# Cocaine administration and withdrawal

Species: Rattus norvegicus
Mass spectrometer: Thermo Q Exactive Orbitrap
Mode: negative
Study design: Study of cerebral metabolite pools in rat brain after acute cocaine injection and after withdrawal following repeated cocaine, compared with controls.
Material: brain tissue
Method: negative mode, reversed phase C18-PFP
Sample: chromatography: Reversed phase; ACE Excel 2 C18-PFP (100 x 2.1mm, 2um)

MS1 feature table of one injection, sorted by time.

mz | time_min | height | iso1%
451.5 | 5.98 | 8.9e3 | -
375.4 | 5.98 | 8.5e3 | -
158.1 | 5.98 | 7.6e3 | -
172.3 | 5.98 | 7.2e3 | -
672.0 | 5.98 | 6.4e3 | -
629.4 | 5.99 | 2.6e4 | -
903.5 | 5.99 | 2.1e4 | -
709.2 | 5.99 | 1.5e4 | -
928.5 | 5.99 | 1.3e4 | -
755.0 | 5.99 | 1.0e4 | -
800.5 | 5.99 | 1.0e4 | -
941.9 | 5.99 | 9.5e3 | -
668.6 | 5.99 | 8.4e3 | -
249.2 | 5.99 | 8.2e3 | -
336.5 | 5.99 | 8.0e3 | -
407.4 | 5.99 | 8.0e3 | -
723.9 | 5.99 | 7.6e3 | -
706.9 | 5.99 | 6.8e3 | -
494.6 | 5.99 | 6.4e3 | -
355.2 | 5.99 | 3.3e4 | -
564.6 | 5.99 | 3.2e4 | -
299.2 | 5.99 | 2.8e4 | 23
633.8 | 5.99 | 2.6e4 | -
851.6 | 5.99 | 1.9e4 | -
834.7 | 5.99 | 1.6e4 | 56
848.5 | 5.99 | 1.6e4 | -
819.2 | 5.99 | 1.5e4 | -
987.1 | 5.99 | 1.5e4 | -
790.6 | 5.99 | 1.4e4 | -
653.0 | 5.99 | 1.4e4 | -
405.5 | 5.99 | 1.0e4 | -
781.5 | 5.99 | 9.3e3 | -
684.4 | 5.99 | 8.4e3 | -
799.7 | 5.99 | 8.4e3 | -
621.5 | 5.99 | 8.1e3 | -
440.7 | 5.99 | 7.6e3 | -
984.2 | 5.99 | 7.4e3 | -
308.3 | 5.99 | 6.8e3 | -
165.1 | 5.99 | 6.6e3 | -
993.7 | 5.99 | 6.6e3 | -
988.7 | 5.99 | 6.5e3 | -
419.5 | 6.00 | 2.8e4 | -
680.5 | 6.00 | 1.5e4 | -
356.3 | 6.00 | 1.5e4 | -
607.9 | 6.00 | 1.3e4 | -
801.5 | 6.00 | 1.0e4 | 63
360.5 | 6.00 | 9.9e3 | -
951.2 | 6.00 | 7.9e3 | -
772.7 | 6.00 | 7.0e3 | -
794.5 | 6.00 | 6.5e3 | -
335.4 | 6.00 | 6.5e3 | -
778.6 | 6.00 | 6.2e3 | -
545.3 | 6.00 | 5.8e3 | -
661.7 | 6.01 | 2.7e4 | 44
990.2 | 6.01 | 2.1e4 | 66
408.5 | 6.01 | 1.8e4 | -
726.6 | 6.01 | 1.6e4 | -
535.6 | 6.01 | 1.1e4 | -
870.5 | 6.01 | 9.5e3 | -
682.6 | 6.01 | 9.5e3 | -
670.8 | 6.01 | 7.9e3 | -
624.7 | 6.01 | 7.9e3 | -
257.3 | 6.01 | 6.4e3 | -
340.4 | 6.01 | 5.8e3 | -
847.5 | 6.01 | 2.4e4 | -
687.6 | 6.01 | 2.4e4 | -
417.4 | 6.01 | 1.9e4 | -
916.9 | 6.01 | 1.5e4 | -
681.5 | 6.01 | 1.1e4 | -
733.6 | 6.01 | 9.2e3 | -
697.1 | 6.01 | 9.1e3 | -
732.5 | 6.01 | 8.8e3 | -
956.8 | 6.01 | 8.6e3 | -
411.3 | 6.01 | 8.4e3 | -
591.5 | 6.01 | 5.8e3 | -
350.7 | 6.01 | 5.7e3 | -
595.3 | 6.02 | 2.9e4 | -
665.6 | 6.02 | 2.8e4 | 44
852.1 | 6.02 | 1.7e4 | -
452.5 | 6.02 | 1.6e4 | -
939.4 | 6.02 | 1.5e4 | -
636.9 | 6.02 | 1.2e4 | -
829.7 | 6.02 | 1.2e4 | -
453.4 | 6.02 | 9.5e3 | -
910.6 | 6.02 | 8.6e3 | -
972.2 | 6.02 | 8.5e3 | -
669.6 | 6.02 | 8.4e3 | -
618.6 | 6.02 | 7.4e3 | -
683.6 | 6.02 | 6.8e3 | -
815.8 | 6.02 | 5.9e3 | -
566.4 | 6.03 | 2.6e4 | 46
603.8 | 6.03 | 1.8e4 | -
719.6 | 6.03 | 1.7e4 | -
435.4 | 6.03 | 1.6e4 | 45
373.2 | 6.03 | 1.3e4 | -
911.3 | 6.03 | 1.2e4 | -
857.6 | 6.03 | 1.2e4 | -
942.9 | 6.03 | 1.1e4 | -
806.5 | 6.03 | 1.0e4 | -
696.5 | 6.03 | 9.8e3 | -
428.6 | 6.03 | 9.8e3 | -
385.2 | 6.03 | 9.7e3 | -
893.1 | 6.03 | 9.6e3 | -
498.6 | 6.03 | 9.1e3 | -
802.0 | 6.03 | 6.8e3 | -
311.4 | 6.04 | 2.8e4 | -
850.6 | 6.04 | 2.6e4 | -
900.6 | 6.04 | 1.7e4 | -
878.7 | 6.04 | 1.5e4 | -
610.1 | 6.04 | 1.5e4 | 56
666.0 | 6.04 | 1.2e4 | -
932.1 | 6.04 | 1.2e4 | -
793.6 | 6.04 | 1.0e4 | -
795.2 | 6.04 | 9.6e3 | -
971.4 | 6.04 | 7.4e3 | -
885.1 | 6.04 | 7.3e3 | -
478.4 | 6.04 | 6.3e3 | -
654.5 | 6.04 | 6.2e3 | -
771.6 | 6.04 | 6.0e3 | -
897.7 | 6.04 | 2.2e4 | -
953.1 | 6.04 | 2.1e4 | -
820.3 | 6.04 | 2.1e4 | -
915.9 | 6.04 | 1.5e4 | -
828.3 | 6.04 | 1.4e4 | -
161.1 | 6.04 | 1.0e4 | -
364.5 | 6.04 | 9.9e3 | -
923.0 | 6.04 | 9.8e3 | -
940.2 | 6.04 | 9.4e3 | 56
895.3 | 6.04 | 8.2e3 | -
983.2 | 6.04 | 7.7e3 | -
587.4 | 6.04 | 6.2e3 | -
363.4 | 6.04 | 5.6e3 | -
877.4 | 6.05 | 3.8e4 | -
565.6 | 6.05 | 2.0e4 | -
945.0 | 6.05 | 1.8e4 | -
685.7 | 6.05 | 1.7e4 | -
763.7 | 6.05 | 1.3e4 | 74
883.7 | 6.05 | 1.2e4 | -
429.0 | 6.05 | 1.2e4 | -
830.4 | 6.05 | 1.1e4 | -
962.9 | 6.05 | 1.1e4 | -
85.0 | 6.05 | 1.0e4 | -
219.2 | 6.05 | 8.3e3 | -
921.9 | 6.05 | 7.4e3 | -
272.9 | 6.05 | 7.1e3 | -
675.7 | 6.06 | 1.9e4 | -
909.5 | 6.06 | 1.6e4 | -
698.8 | 6.06 | 1.2e4 | -
712.3 | 6.06 | 1.0e4 | -
670.5 | 6.06 | 7.8e3 | -
705.8 | 6.06 | 6.4e3 | -
151.0 | 6.06 | 5.7e3 | -
798.1 | 6.06 | 5.6e3 | -
782.2 | 6.06 | 3.9e4 | -
325.3 | 6.06 | 2.9e4 | -
326.6 | 6.06 | 1.9e4 | -
736.5 | 6.06 | 1.4e4 | 64
727.7 | 6.06 | 1.3e4 | -
269.2 | 6.06 | 9.7e3 | -
865.6 | 6.06 | 8.6e3 | -
637.6 | 6.06 | 8.6e3 | -
197.1 | 6.06 | 7.8e3 | -
201.1 | 6.06 | 7.4e3 | -
898.1 | 6.07 | 2.7e4 | -
782.7 | 6.07 | 2.5e4 | -
929.5 | 6.07 | 2.2e4 | -
607.3 | 6.07 | 2.2e4 | -
762.7 | 6.07 | 1.6e4 | -
912.2 | 6.07 | 1.5e4 | -
213.1 | 6.07 | 1.2e4 | -
709.7 | 6.07 | 1.1e4 | -
738.6 | 6.07 | 1.0e4 | -
601.3 | 6.07 | 9.1e3 | -
972.8 | 6.07 | 8.8e3 | -
231.2 | 6.07 | 8.5e3 | -
606.2 | 6.07 | 7.8e3 | -
948.7 | 6.07 | 5.8e3 | -
676.8 | 6.08 | 1.3e4 | 44
373.0 | 6.08 | 1.2e4 | -
644.9 | 6.08 | 1.1e4 | -
970.3 | 6.08 | 1.1e4 | -
838.6 | 6.08 | 8.3e3 | -
758.7 | 6.08 | 7.7e3 | -
992.5 | 6.08 | 7.5e3 | -
816.0 | 6.08 | 7.2e3 | -
870.9 | 6.08 | 6.9e3 | -
920.0 | 6.08 | 6.5e3 | -
536.6 | 6.08 | 5.9e3 | -
617.6 | 6.08 | 5.7e3 | -
329.3 | 6.09 | 3.8e4 | -
392.5 | 6.09 | 2.1e4 | -
298.3 | 6.09 | 2.0e4 | -
731.6 | 6.09 | 1.6e4 | -
805.3 | 6.09 | 1.2e4 | -
618.9 | 6.09 | 1.2e4 | -
686.7 | 6.09 | 1.1e4 | -
853.5 | 6.09 | 1.1e4 | -
715.6 | 6.09 | 1.0e4 | -
868.5 | 6.09 | 1.0e4 | 71
812.5 | 6.09 | 9.2e3 | -
